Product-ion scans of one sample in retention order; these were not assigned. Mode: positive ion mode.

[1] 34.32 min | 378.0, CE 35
310.0:1000

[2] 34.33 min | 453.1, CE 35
191.0:80  301.2:877  313.1:1000  317.1:278  343.2:994  435.2:137

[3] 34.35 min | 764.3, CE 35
301.1:136  307.2:122  339.2:461  368.8:581  411.3:212  548.6:171  553.3:146  554.2:197  555.3:1000  567.3:190  585.4:313  602.4:189  673.8:329  683.2:395  719.6:157  728.6:453  746.0:539  746.9:146

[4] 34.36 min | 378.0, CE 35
310.0:1000

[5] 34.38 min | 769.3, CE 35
401.2:75  559.2:589  572.2:69  589.2:343  591.2:1000  607.2:245  739.2:72  751.3:32

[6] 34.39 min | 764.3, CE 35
307.1:244  339.2:549  368.8:589  548.5:216  554.5:132  555.4:391  584.1:165  585.4:178  602.0:242  624.2:203  674.3:177  682.9:146  693.7:159  714.7:239  719.5:292  720.4:179  728.8:1000  746.2:702

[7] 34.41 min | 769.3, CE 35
401.2:67  559.2:536  571.3:30  572.2:51  589.2:318  591.2:1000  607.2:235  739.3:68  751.2:44

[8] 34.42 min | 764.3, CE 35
307.2:410  339.2:784  368.9:803  548.2:166  548.9:191  555.3:431  601.2:202  607.1:234  624.2:392  673.5:164  682.2:174  683.2:301  693.8:212  719.4:205  720.3:345  728.8:1000  745.3:337  746.3:571

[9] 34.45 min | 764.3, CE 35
307.1:468  339.1:1000  341.1:255  368.8:644  548.6:344  553.2:170  555.2:265  606.3:182  607.2:228  624.1:373  625.1:170  673.9:288  683.0:298  720.4:229  728.5:344  729.1:766  745.5:258  746.2:541

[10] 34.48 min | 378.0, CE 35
310.0:1000

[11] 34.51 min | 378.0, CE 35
310.0:1000

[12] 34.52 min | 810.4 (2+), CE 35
666.1:170  679.9:508  680.5:333  722.6:210  728.0:101  736.4:1000  737.0:719  788.1:295  792.9:43  793.5:98  801.7:49  994.5:68  1065.5:129  1066.5:60  1164.5:280  1165.6:191  1221.6:108  1222.5:80

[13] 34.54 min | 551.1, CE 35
303.1:1000  381.2:61  388.5:52  389.3:170  419.2:35  533.3:40

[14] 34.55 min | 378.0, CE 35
310.0:1000

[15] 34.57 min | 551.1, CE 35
303.1:1000  381.1:41  389.3:84  533.1:37

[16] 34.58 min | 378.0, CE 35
310.0:1000

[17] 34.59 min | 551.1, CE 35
303.1:1000  389.3:127  533.2:46

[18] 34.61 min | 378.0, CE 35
310.0:1000

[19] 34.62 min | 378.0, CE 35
310.0:1000

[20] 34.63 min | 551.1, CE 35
303.1:417  358.2:37  371.5:39  381.2:34  387.2:52  388.2:128  389.3:1000  430.3:37  507.3:34

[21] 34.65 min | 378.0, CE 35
310.0:1000

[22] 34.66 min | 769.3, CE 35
410.3:42  419.1:120  483.2:58  543.2:147  554.2:77  557.2:60  559.3:55  571.2:170  572.2:804  573.2:294  585.2:81  589.3:131  591.2:81  607.2:1000  608.2:57  721.2:170  739.3:160  751.2:297

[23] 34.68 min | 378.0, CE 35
310.0:1000

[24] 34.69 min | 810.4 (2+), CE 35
665.9:115  666.5:107  679.8:530  680.5:462  722.7:235  728.1:81  736.4:1000  737.0:713  787.9:179  788.5:149  793.5:132  801.7:71  994.5:68  1065.5:135  1164.5:281  1165.6:167  1221.6:119  1222.6:78

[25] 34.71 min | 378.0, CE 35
310.0:1000

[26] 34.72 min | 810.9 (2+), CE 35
665.9:83  666.5:58  670.2:46  679.8:305  680.5:280  722.6:124  727.7:50  736.6:1000  737.5:63  788.1:186  793.3:83  994.5:36  1065.5:78  1066.5:38  1164.5:176  1165.5:102  1221.6:68  1222.6:52

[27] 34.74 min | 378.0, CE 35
310.0:1000

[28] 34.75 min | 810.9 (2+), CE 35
665.9:138  666.5:118  670.2:101  680.0:876  681.0:69  722.6:224  727.7:71  736.4:1000  737.0:742  788.1:300  793.2:140  994.4:66  1065.5:118  1066.5:62  1164.5:270  1165.5:141  1221.6:116  1222.6:63

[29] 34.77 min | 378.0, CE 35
309.9:1000

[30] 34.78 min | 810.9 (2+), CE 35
666.0:208  670.2:105  679.9:481  680.5:354  722.6:198  727.7:66  736.4:1000  737.0:702  788.1:244  792.2:50  793.2:121  801.6:60  994.5:61  1065.4:124  1164.5:277  1165.6:147  1221.6:125  1222.6:61

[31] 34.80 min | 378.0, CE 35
310.0:1000

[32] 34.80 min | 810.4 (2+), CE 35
666.2:132  670.1:56  679.8:253  680.5:254  722.6:127  728.1:39  736.6:1000  737.5:72  788.1:192  792.1:40  793.2:82  801.7:38  994.5:35  1065.5:80  1164.6:169  1165.6:89  1221.5:71  1222.5:45

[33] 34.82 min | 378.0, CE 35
310.0:1000

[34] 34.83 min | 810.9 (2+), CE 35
666.1:157  680.1:546  681.0:45  722.4:86  723.0:60  736.6:1000  737.4:81  787.8:115  788.6:95  793.2:67  793.9:45  801.7:40  994.5:42  1065.5:85  1066.5:42  1164.6:176  1165.5:86  1221.5:68

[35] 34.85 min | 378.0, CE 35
310.0:1000

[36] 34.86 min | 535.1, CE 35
287.1:1000  517.1:38

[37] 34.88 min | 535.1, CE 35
287.1:1000

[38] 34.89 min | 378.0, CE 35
310.0:1000

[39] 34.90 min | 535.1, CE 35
287.1:1000  517.1:30

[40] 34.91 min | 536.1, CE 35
287.1:600  288.1:1000  330.2:31  518.1:53

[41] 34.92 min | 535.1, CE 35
287.1:1000

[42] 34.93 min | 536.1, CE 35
287.1:626  288.1:1000  518.1:54

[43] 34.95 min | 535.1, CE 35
287.1:1000

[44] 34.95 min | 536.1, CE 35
287.1:633  288.1:1000  518.1:57

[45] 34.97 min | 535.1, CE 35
287.1:1000

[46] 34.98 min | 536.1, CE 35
287.1:650  288.1:1000  518.1:44

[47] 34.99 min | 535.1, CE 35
287.1:1000

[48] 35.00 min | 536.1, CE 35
287.1:620  288.1:1000  518.1:50

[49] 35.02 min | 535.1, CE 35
287.1:1000

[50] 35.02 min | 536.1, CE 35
287.2:681  288.1:1000  518.2:52

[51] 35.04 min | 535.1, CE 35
287.1:1000

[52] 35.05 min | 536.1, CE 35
287.1:699  288.1:1000  330.1:35  518.1:68

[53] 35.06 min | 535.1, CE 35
287.1:1000

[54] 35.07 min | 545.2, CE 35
232.2:70  260.1:650  360.3:56  388.2:967  405.2:1000

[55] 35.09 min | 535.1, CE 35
287.1:1000  517.2:35

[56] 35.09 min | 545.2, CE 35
232.2:72  260.1:627  360.2:55  388.2:938  405.1:1000

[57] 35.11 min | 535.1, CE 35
287.1:1000  517.1:34

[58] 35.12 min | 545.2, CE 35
232.2:75  260.2:629  360.2:50  388.2:967  405.2:1000

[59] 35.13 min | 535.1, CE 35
287.1:1000  329.2:34  517.1:36

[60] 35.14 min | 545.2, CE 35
232.2:83  260.2:618  360.3:55  388.1:958  405.2:1000

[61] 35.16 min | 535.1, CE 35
287.1:1000  329.1:34  517.1:43

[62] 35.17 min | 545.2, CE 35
232.3:83  260.2:679  360.2:44  388.2:948  405.2:1000

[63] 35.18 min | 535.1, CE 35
287.1:1000  329.2:34  517.1:59

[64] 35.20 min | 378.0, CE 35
310.0:1000

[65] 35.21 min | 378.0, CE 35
310.0:1000

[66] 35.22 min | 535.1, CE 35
287.1:1000  329.1:44  517.2:59

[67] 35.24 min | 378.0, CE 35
310.0:1000

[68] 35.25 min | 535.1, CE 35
287.1:1000  329.1:35  517.1:53

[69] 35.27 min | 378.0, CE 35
310.0:1000

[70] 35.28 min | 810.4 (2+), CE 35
666.1:236  679.8:499  680.5:469  722.6:236  727.7:58  736.4:1000  737.0:758  788.1:306  792.8:60  793.6:113  801.7:56  994.4:52  1065.5:125  1066.5:76  1164.5:307  1165.6:149  1221.6:105  1222.6:66

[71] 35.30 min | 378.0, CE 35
310.0:1000

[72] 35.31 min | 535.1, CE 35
287.1:1000  517.1:61

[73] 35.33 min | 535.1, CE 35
287.1:1000  329.3:35  491.2:49  516.7:35  517.3:95

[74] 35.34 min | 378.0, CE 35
310.0:1000

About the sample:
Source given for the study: Eucommia ulmoides
Acquired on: LTQ-FT (Thermo Fisher Scientific)
Run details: tissue: leaf; organism: Eucommia ulmoides; isolate: KDRI2022_SE33_EU0001
Data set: Eucommia ulmoides leaf metabolite analysis
